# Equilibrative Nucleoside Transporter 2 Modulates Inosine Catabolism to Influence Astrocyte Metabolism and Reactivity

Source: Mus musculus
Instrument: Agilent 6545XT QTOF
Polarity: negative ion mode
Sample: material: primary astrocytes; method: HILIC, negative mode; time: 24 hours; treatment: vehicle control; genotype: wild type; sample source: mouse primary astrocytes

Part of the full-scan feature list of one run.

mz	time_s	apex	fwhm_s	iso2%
62.0	656	3.0e2	9	-
66.0	656	2.8e2	4	-
360.9	657	3.1e2	7	-
251.0	657	3.1e2	5	-
361.1	657	2.9e2	3	-
97.0	658	3.5e2	9	-
474.9	658	3.0e2	9	-
116.9	659	3.2e2	7	-
282.7	659	3.1e2	5	-
550.1	660	3.4e2	6	-
373.1	662	3.6e2	7	-
80.9	663	3.2e2	6	-
198.0	664	3.4e2	3	-
463.4	665	3.7e2	4	-
477.4	665	3.3e2	4	-
347.1	665	3.0e2	8	-
163.1	666	3.0e2	3	-
478.4	666	2.8e2	3	-
471.3	667	3.6e2	22	-
445.0	668	2.4e2	3	-
62.0	669	3.4e2	5	-
545.1	669	2.9e2	3	-
617.5	669	2.3e2	6	-
456.0	669	3.5e2	8	-
622.8	670	2.5e2	5	-
474.9	670	3.2e2	8	-
463.4	670	2.9e2	10	-
282.7	672	3.3e2	11	-
312.0	675	3.7e2	11	-
434.1	675	3.3e2	4	-
426.6	676	3.1e2	8	-
352.4	676	2.8e2	3	-
544.1	676	3.1e2	6	-
460.1	678	3.1e2	3	-
62.0	678	2.8e2	4	-
495.1	678	2.7e2	11	-
474.8	678	3.4e2	8	-
414.9	679	2.6e2	5	-
475.1	679	2.5e2	3	-
416.6	679	3.1e2	7	-
516.6	680	2.9e2	7	-
411.1	680	3.5e2	13	-
352.9	681	2.8e2	13	-
307.5	681	3.6e2	8	-
545.1	681	3.4e2	14	-
304.0	681	3.4e2	9	-
199.0	681	3.4e2	2	-
338.9	681	3.4e2	18	-
274.9	681	2.8e2	6	-
474.9	682	3.5e2	15	-
512.9	682	2.4e2	3	-
396.4	683	3.4e2	3	-
329.1	683	3.5e2	5	-
62.0	684	2.8e2	5	-
396.1	684	2.8e2	10	-
259.1	684	2.6e2	7	-
471.4	684	3.1e2	6	-
440.6	684	2.7e2	3	-
434.1	685	3.7e2	10	-
351.1	685	2.6e2	3	-
97.0	685	3.2e2	3	-
451.9	686	3.7e2	13	-
512.6	686	3.2e2	4	-
414.9	686	3.0e2	3	-
312.1	688	3.6e2	10	-
199.0	688	2.6e2	5	-
425.6	688	3.3e2	19	-
617.7	688	2.9e2	9	-
471.3	689	3.7e2	22	-
97.0	689	2.8e2	5	-
441.0	691	3.3e2	5	-
304.0	691	3.2e2	5	-
545.1	691	3.1e2	2	-
454.4	691	2.9e2	4	-
318.5	691	2.8e2	7	-
391.1	691	2.7e2	3	-
434.1	692	3.4e2	5	-
246.6	693	2.7e2	3	-
462.3	693	2.7e2	4	-
353.1	695	3.0e2	6	-
416.6	696	3.7e2	16	-
334.1	696	2.9e2	3	-
452.1	696	3.6e2	4	-
66.0	696	3.2e2	3	-
361.1	696	2.7e2	5	-
512.6	697	3.0e2	7	-
78.9	698	3.7e2	41	-
454.4	698	3.4e2	4	-
85.0	698	2.8e2	6	-
396.1	698	3.3e2	12	-
517.1	698	2.7e2	5	-
338.1	700	2.7e2	3	-
352.4	700	3.1e2	5	-
508.1	701	3.1e2	3	-
460.1	701	3.6e2	30	-
361.1	701	2.4e2	2	-
411.1	702	3.1e2	8	-
318.5	703	2.5e2	4	-
445.1	703	3.5e2	12	-
425.6	704	3.1e2	7	-
